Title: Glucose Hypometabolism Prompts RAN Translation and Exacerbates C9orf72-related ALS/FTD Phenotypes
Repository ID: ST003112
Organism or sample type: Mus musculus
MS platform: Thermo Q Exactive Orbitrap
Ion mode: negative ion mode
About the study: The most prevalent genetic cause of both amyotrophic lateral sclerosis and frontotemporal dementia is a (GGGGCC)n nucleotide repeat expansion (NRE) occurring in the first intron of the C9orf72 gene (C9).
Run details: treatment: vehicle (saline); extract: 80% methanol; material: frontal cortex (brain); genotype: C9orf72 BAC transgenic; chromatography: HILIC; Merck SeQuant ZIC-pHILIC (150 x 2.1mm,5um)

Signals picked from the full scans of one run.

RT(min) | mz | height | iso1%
10.11 | 401.129 | 7.2e4 | -
10.11 | 79.957 | 6.7e4 | -
10.11 | 218.078 | 5.1e4 | -
10.11 | 377.945 | 4.8e4 | -
10.11 | 214.832 | 3.8e4 | -
10.11 | 134.025 | 2.3e4 | -
10.13 | 466.123 | 2.6e5 | 19
10.13 | 298.971 | 1.7e5 | -
10.13 | 149.045 | 1.5e5 | -
10.13 | 245.114 | 1.2e5 | -
10.13 | 152.996 | 1.2e5 | -
10.13 | 372.970 | 8.6e4 | -
10.13 | 369.067 | 8.5e4 | -
10.13 | 279.077 | 8.3e4 | -
10.13 | 418.000 | 7.7e4 | -
10.13 | 159.066 | 7.5e4 | -
10.13 | 174.088 | 6.9e4 | -
10.13 | 439.054 | 6.5e4 | -
10.13 | 136.040 | 6.4e4 | -
10.13 | 464.107 | 5.7e4 | -
10.13 | 101.061 | 5.1e4 | -
10.13 | 215.056 | 4.4e4 | -
10.13 | 313.004 | 3.8e4 | -
10.13 | 202.072 | 3.5e4 | -
10.13 | 487.178 | 3.2e4 | -
10.13 | 419.956 | 3.1e4 | -
10.13 | 359.048 | 3.1e4 | -
10.13 | 545.172 | 3.0e4 | -
10.13 | 341.979 | 2.9e4 | -
10.13 | 175.061 | 2.9e4 | -
10.13 | 256.991 | 2.7e4 | -
10.13 | 88.012 | 2.2e4 | -
10.15 | 170.997 | 2.9e5 | -
10.15 | 191.056 | 1.4e5 | -
10.15 | 401.945 | 1.1e5 | -
10.15 | 237.061 | 1.1e5 | -
10.15 | 336.105 | 9.5e4 | -
10.15 | 124.196 | 6.4e4 | -
10.15 | 165.067 | 4.8e4 | -
10.15 | 543.015 | 4.7e4 | -
10.15 | 257.078 | 4.6e4 | -
10.15 | 188.056 | 3.6e4 | -
10.15 | 182.032 | 3.3e4 | -
10.15 | 308.032 | 3.1e4 | -
10.15 | 135.050 | 3.0e4 | -
10.15 | 490.149 | 2.8e4 | -
10.17 | 103.003 | 2.0e5 | -
10.17 | 211.001 | 1.8e5 | -
10.17 | 122.025 | 1.8e5 | -
10.17 | 307.067 | 1.2e5 | -
10.17 | 646.048 | 1.1e5 | -
10.17 | 771.062 | 7.2e4 | -
10.17 | 127.897 | 6.4e4 | -
10.17 | 161.056 | 6.3e4 | -
10.17 | 131.071 | 5.7e4 | -
10.17 | 303.051 | 4.4e4 | -
10.17 | 166.013 | 4.4e4 | -
10.17 | 243.038 | 3.8e4 | -
10.17 | 119.069 | 3.3e4 | -
10.19 | 292.058 | 3.0e5 | -
10.19 | 123.999 | 2.5e5 | -
10.19 | 294.993 | 2.4e5 | -
10.19 | 145.052 | 1.9e5 | -
10.19 | 187.061 | 8.5e4 | -
10.19 | 101.072 | 8.0e4 | -
10.19 | 129.092 | 4.4e4 | -
10.21 | 181.038 | 8.4e4 | -
10.21 | 163.040 | 5.0e4 | -
10.21 | 281.014 | 3.0e4 | -
10.21 | 523.028 | 2.8e4 | -
10.23 | 109.041 | 2.7e5 | -
10.23 | 163.025 | 2.5e5 | -
10.23 | 106.980 | 9.2e4 | -
10.23 | 121.039 | 8.6e4 | -
10.23 | 221.984 | 6.6e4 | -
10.23 | 300.019 | 6.0e4 | -
10.25 | 205.071 | 1.8e5 | -
10.25 | 136.991 | 1.4e5 | -
10.25 | 144.823 | 1.1e5 | -
10.25 | 118.918 | 9.9e4 | -
10.25 | 293.997 | 7.7e4 | -
10.25 | 396.018 | 7.1e4 | -
10.27 | 84.045 | 2.6e5 | -
10.27 | 250.020 | 2.1e5 | -
10.27 | 521.032 | 1.4e5 | -
10.27 | 116.934 | 1.2e5 | -
10.27 | 145.302 | 9.1e4 | -
10.27 | 272.999 | 8.7e4 | -
10.27 | 103.053 | 8.2e4 | -
10.27 | 335.095 | 7.1e4 | -
10.27 | 896.076 | 6.2e4 | -
10.27 | 411.983 | 3.5e4 | -
10.27 | 875.592 | 3.1e4 | -
10.29 | 999.108 | 1.0e5 | -
10.29 | 102.029 | 7.1e4 | -
10.29 | 128.007 | 6.9e4 | -
10.29 | 253.013 | 5.7e4 | -
10.29 | 936.600 | 3.4e4 | -
10.29 | 93.972 | 3.2e4 | -
10.29 | 81.953 | 2.8e4 | -
10.31 | 102.059 | 1.4e5 | -
10.31 | 102.052 | 1.1e5 | -
10.31 | 286.978 | 7.2e4 | -
10.31 | 812.585 | 5.9e4 | -
10.31 | 83.234 | 2.0e4 | -
10.33 | 415.102 | 2.1e5 | 16
10.33 | 123.993 | 1.5e5 | -
10.33 | 290.088 | 9.8e4 | -
10.33 | 102.083 | 7.4e4 | -
10.35 | 124.021 | 1.4e5 | -
10.35 | 147.946 | 7.5e4 | -
10.35 | 127.003 | 6.7e4 | -
10.35 | 164.000 | 6.4e4 | -
10.35 | 149.944 | 4.4e4 | -
10.37 | 281.996 | 6.4e4 | -
10.37 | 158.046 | 5.6e4 | -
10.37 | 170.046 | 5.2e4 | -
10.37 | 269.014 | 4.0e4 | -
10.39 | 123.020 | 1.3e5 | -
10.39 | 141.019 | 6.2e4 | -
10.39 | 346.055 | 5.9e4 | -
10.39 | 154.051 | 5.3e4 | -
10.39 | 382.074 | 4.0e4 | -
10.39 | 558.127 | 3.0e4 | -
10.41 | 156.998 | 1.2e5 | -
10.41 | 305.081 | 6.6e4 | -
10.41 | 157.006 | 6.4e4 | -
10.41 | 166.029 | 6.1e4 | -
10.41 | 318.039 | 5.6e4 | -
10.41 | 334.045 | 5.1e4 | -
10.41 | 316.053 | 3.8e4 | -
10.41 | 664.116 | 3.6e4 | -
10.41 | 117.075 | 3.6e4 | -
10.41 | 87.045 | 3.1e4 | -
10.41 | 126.056 | 3.0e4 | -
10.43 | 115.003 | 2.8e5 | -
10.43 | 199.001 | 7.9e4 | -
10.43 | 500.125 | 4.7e4 | -
10.43 | 220.082 | 4.0e4 | -
10.43 | 279.077 | 3.8e4 | -
10.43 | 166.975 | 3.5e4 | -
10.43 | 490.049 | 3.2e4 | -
10.43 | 404.557 | 2.8e4 | -
10.43 | 138.056 | 2.6e4 | -
10.43 | 316.015 | 2.6e4 | -
10.45 | 125.900 | 9.9e4 | -
10.45 | 173.082 | 9.8e4 | -
10.45 | 156.030 | 9.8e4 | -
10.45 | 168.043 | 6.4e4 | -
10.45 | 245.114 | 4.2e4 | -
10.45 | 89.047 | 3.7e4 | -
10.45 | 215.056 | 3.5e4 | -
10.45 | 213.026 | 2.9e4 | -
10.47 | 572.079 | 2.7e5 | 19
10.47 | 314.018 | 1.8e5 | -
10.47 | 263.070 | 1.6e5 | -
10.47 | 315.050 | 1.3e5 | -
10.47 | 364.092 | 1.1e5 | -
10.47 | 401.946 | 5.7e4 | -
10.47 | 346.092 | 4.8e4 | -
10.47 | 225.007 | 4.6e4 | -
10.47 | 357.939 | 4.2e4 | -
10.47 | 140.986 | 3.8e4 | -
10.47 | 543.015 | 3.7e4 | -
10.47 | 256.991 | 3.0e4 | -
10.47 | 127.076 | 2.9e4 | -
10.47 | 182.045 | 2.4e4 | -
10.47 | 196.028 | 2.4e4 | -
10.49 | 156.001 | 1.9e5 | -
10.49 | 254.033 | 8.0e4 | -
10.49 | 264.109 | 7.6e4 | -
10.49 | 299.977 | 5.2e4 | -
10.49 | 327.057 | 4.2e4 | -
10.49 | 485.151 | 4.0e4 | -
10.49 | 202.072 | 3.4e4 | -
10.49 | 263.041 | 3.3e4 | -
10.49 | 214.832 | 3.2e4 | -
10.49 | 448.112 | 2.9e4 | -
10.49 | 168.066 | 2.7e4 | -
10.51 | 122.025 | 1.7e5 | -
10.51 | 341.108 | 1.0e5 | -
10.51 | 787.116 | 9.9e4 | 23
10.51 | 503.161 | 8.5e4 | -
10.51 | 237.124 | 7.1e4 | -
10.51 | 610.165 | 6.5e4 | -
10.51 | 545.172 | 4.9e4 | -
10.51 | 116.046 | 4.8e4 | -
10.51 | 207.030 | 4.2e4 | -
10.51 | 119.976 | 3.3e4 | -
10.51 | 281.015 | 2.9e4 | -
10.51 | 149.045 | 2.9e4 | -
10.51 | 185.045 | 2.8e4 | -
10.51 | 369.067 | 2.3e4 | -
10.51 | 237.018 | 2.2e4 | -
10.51 | 135.050 | 2.0e4 | -
10.53 | 113.036 | 2.9e5 | -
10.53 | 125.900 | 9.6e4 | -
10.53 | 628.176 | 9.2e4 | -
10.53 | 563.182 | 8.5e4 | -
10.53 | 321.082 | 7.0e4 | 35
10.53 | 234.033 | 6.7e4 | -
10.53 | 95.025 | 5.7e4 | -
10.53 | 248.041 | 5.1e4 | -
10.53 | 226.096 | 4.8e4 | -
10.53 | 122.976 | 4.6e4 | -
10.53 | 237.008 | 4.3e4 | -
10.53 | 418.000 | 4.0e4 | -
10.53 | 157.062 | 3.6e4 | -
10.53 | 99.020 | 3.4e4 | -
10.53 | 372.096 | 3.3e4 | -
10.53 | 207.014 | 2.8e4 | -
10.53 | 278.042 | 2.7e4 | -
10.53 | 256.061 | 2.7e4 | -
10.53 | 128.071 | 2.5e4 | -
10.53 | 178.051 | 2.4e4 | -
10.53 | 217.071 | 2.2e4 | -
10.55 | 298.971 | 2.7e5 | -
10.55 | 319.027 | 2.1e5 | -
10.55 | 323.073 | 2.0e5 | -
10.55 | 305.011 | 1.6e5 | -
10.55 | 305.062 | 1.4e5 | -
10.55 | 540.053 | 1.3e5 | 24
10.55 | 210.033 | 6.2e4 | -
10.55 | 154.947 | 5.8e4 | -
10.55 | 143.046 | 5.1e4 | -
10.55 | 453.927 | 3.3e4 | -
10.55 | 272.883 | 3.2e4 | -
10.55 | 236.953 | 3.2e4 | -
10.55 | 389.985 | 3.1e4 | -
10.55 | 218.006 | 2.9e4 | -
10.55 | 371.974 | 2.9e4 | -
10.55 | 406.902 | 2.6e4 | -
10.55 | 116.928 | 2.5e4 | -
10.55 | 237.950 | 2.4e4 | -
10.55 | 155.008 | 2.0e4 | -
10.57 | 235.953 | 2.9e5 | -
10.57 | 232.979 | 2.2e5 | -
10.57 | 110.976 | 1.8e5 | -
10.57 | 256.049 | 1.4e5 | -
10.57 | 381.031 | 1.4e5 | -
10.57 | 194.906 | 1.3e5 | -
10.57 | 323.098 | 8.7e4 | -
10.57 | 253.031 | 8.3e4 | -
10.57 | 173.957 | 7.9e4 | -
10.57 | 303.002 | 7.0e4 | -
10.57 | 80.965 | 5.2e4 | -
10.57 | 399.064 | 4.8e4 | -
10.57 | 417.126 | 4.5e4 | -
10.57 | 247.990 | 4.3e4 | -
10.57 | 284.941 | 4.2e4 | -
10.57 | 378.097 | 4.0e4 | -
10.57 | 266.051 | 3.8e4 | -
10.57 | 320.062 | 3.6e4 | -
10.57 | 304.070 | 3.5e4 | -
10.57 | 431.091 | 3.2e4 | -
10.57 | 283.030 | 3.2e4 | -
10.57 | 229.071 | 2.9e4 | -
10.57 | 195.906 | 2.8e4 | -
10.57 | 161.056 | 2.8e4 | -
10.57 | 132.982 | 2.7e4 | -
10.57 | 73.570 | 2.6e4 | -
10.57 | 149.034 | 2.4e4 | -
10.57 | 134.025 | 2.4e4 | -
10.59 | 383.046 | 2.9e5 | 12
10.59 | 339.063 | 2.4e5 | -
10.59 | 231.098 | 1.4e5 | -
10.59 | 401.057 | 1.3e5 | -
10.59 | 161.045 | 1.2e5 | -
10.59 | 364.984 | 1.0e5 | -
10.59 | 216.013 | 9.8e4 | -
10.59 | 464.107 | 8.6e4 | -
10.59 | 140.071 | 8.6e4 | -
10.59 | 365.036 | 8.2e4 | -
10.59 | 371.083 | 7.5e4 | -
10.59 | 133.014 | 7.0e4 | -
10.59 | 313.931 | 6.3e4 | -
10.59 | 174.954 | 5.6e4 | -
10.59 | 309.082 | 5.4e4 | -
10.59 | 215.994 | 5.2e4 | -
10.59 | 347.025 | 5.0e4 | -
10.59 | 399.114 | 5.0e4 | -
10.59 | 144.006 | 4.4e4 | -
10.59 | 189.077 | 4.3e4 | -
10.59 | 361.007 | 4.3e4 | -
10.59 | 353.072 | 3.6e4 | -
10.59 | 201.077 | 3.5e4 | -
10.59 | 150.056 | 3.4e4 | -
10.59 | 228.087 | 3.3e4 | -
10.59 | 265.020 | 3.3e4 | -
10.59 | 212.834 | 2.8e4 | -
10.59 | 158.126 | 2.8e4 | -
10.59 | 307.102 | 2.6e4 | -
10.59 | 233.978 | 2.6e4 | -
10.59 | 166.022 | 2.5e4 | -
10.59 | 131.023 | 2.4e4 | -
10.59 | 321.046 | 2.3e4 | -
10.59 | 191.028 | 2.1e4 | -
10.61 | 440.155 | 1.8e5 | -
10.61 | 361.045 | 1.2e5 | -
10.61 | 184.061 | 1.1e5 | -
10.61 | 174.992 | 9.2e4 | -
10.61 | 321.130 | 7.9e4 | -
10.61 | 388.065 | 7.0e4 | -
10.61 | 339.093 | 7.0e4 | -
10.61 | 442.962 | 4.5e4 | -
10.61 | 377.002 | 4.3e4 | -
10.61 | 199.170 | 3.0e4 | -
10.61 | 877.156 | 2.9e4 | -
10.61 | 125.043 | 2.4e4 | -
10.61 | 523.154 | 2.1e4 | -
10.63 | 278.051 | 2.3e5 | -
10.63 | 99.006 | 2.0e5 | -
10.63 | 429.104 | 1.4e5 | -
10.63 | 296.052 | 1.4e5 | -
10.63 | 125.900 | 1.2e5 | -
10.63 | 465.990 | 6.5e4 | -
10.63 | 387.078 | 5.5e4 | -
10.63 | 295.078 | 5.1e4 | -
10.63 | 119.039 | 3.9e4 | -
10.63 | 395.012 | 2.6e4 | -
10.63 | 440.946 | 2.5e4 | -
10.65 | 451.086 | 5.8e4 | -
10.65 | 166.054 | 4.3e4 | -
10.65 | 318.022 | 3.9e4 | -
10.65 | 170.082 | 2.5e4 | -
10.65 | 155.071 | 2.4e4 | -
10.65 | 362.969 | 2.2e4 | -
10.67 | 151.061 | 5.9e4 | -
10.67 | 89.022 | 5.8e4 | -
10.67 | 87.020 | 4.6e4 | -
10.67 | 186.038 | 4.0e4 | -
10.67 | 556.164 | 3.6e4 | -
10.67 | 151.026 | 3.3e4 | -
10.67 | 214.057 | 3.3e4 | -
10.67 | 357.067 | 2.8e4 | -
10.67 | 119.001 | 2.6e4 | -
10.69 | 190.051 | 5.8e4 | -
10.69 | 356.103 | 4.8e4 | -
10.69 | 382.996 | 4.0e4 | -
10.69 | 237.902 | 3.6e4 | -
10.69 | 155.035 | 3.1e4 | -
10.69 | 256.236 | 2.8e4 | -
10.71 | 272.007 | 1.5e5 | -
10.71 | 181.966 | 1.2e5 | -
10.71 | 275.054 | 8.5e4 | -
10.71 | 274.004 | 4.9e4 | -
10.71 | 183.963 | 4.2e4 | -
10.71 | 159.056 | 3.4e4 | -
10.73 | 454.170 | 2.1e5 | -
10.73 | 232.924 | 1.2e5 | -
10.73 | 375.069 | 1.0e5 | -
10.73 | 181.038 | 9.4e4 | -
10.73 | 285.986 | 7.6e4 | -
10.73 | 182.013 | 6.6e4 | -
10.73 | 698.077 | 6.4e4 | -
10.73 | 386.111 | 5.2e4 | -
10.73 | 239.899 | 5.1e4 | -
10.73 | 279.997 | 5.0e4 | -
10.73 | 299.103 | 4.9e4 | -
10.73 | 340.114 | 4.3e4 | -
10.73 | 277.051 | 4.0e4 | -
10.73 | 218.030 | 3.9e4 | -
10.73 | 230.004 | 3.6e4 | -
10.73 | 541.135 | 3.5e4 | -
10.73 | 175.061 | 3.4e4 | -
10.73 | 124.988 | 2.5e4 | -
10.75 | 288.909 | 2.6e5 | -
10.75 | 131.082 | 2.5e5 | -
10.75 | 210.065 | 2.3e5 | -
10.75 | 212.928 | 1.6e5 | -
10.75 | 297.073 | 1.4e5 | -
10.75 | 72.009 | 1.4e5 | -
10.75 | 312.884 | 1.4e5 | -
10.75 | 161.994 | 1.3e5 | -
10.75 | 539.138 | 1.1e5 | -
10.75 | 250.093 | 9.3e4 | -
10.75 | 217.063 | 9.2e4 | -
10.75 | 269.013 | 9.1e4 | -
10.75 | 310.882 | 8.9e4 | -
10.75 | 215.033 | 8.4e4 | -
10.75 | 479.237 | 7.9e4 | -
10.75 | 142.009 | 7.8e4 | -
10.75 | 311.883 | 7.3e4 | -
10.75 | 130.014 | 6.8e4 | -
10.75 | 346.991 | 6.6e4 | -
10.75 | 278.999 | 6.6e4 | -
10.75 | 248.054 | 6.3e4 | -
10.75 | 413.080 | 5.9e4 | -
10.75 | 176.826 | 5.8e4 | -
10.75 | 316.878 | 5.8e4 | -
10.75 | 105.032 | 5.5e4 | -
10.75 | 312.908 | 5.5e4 | -
10.75 | 365.001 | 5.5e4 | -
10.75 | 146.017 | 5.1e4 | -
10.75 | 303.997 | 5.0e4 | -
10.75 | 138.860 | 4.6e4 | -
10.75 | 183.035 | 4.4e4 | -
10.75 | 299.070 | 4.3e4 | -
10.75 | 123.045 | 4.3e4 | -
10.75 | 268.901 | 4.3e4 | -
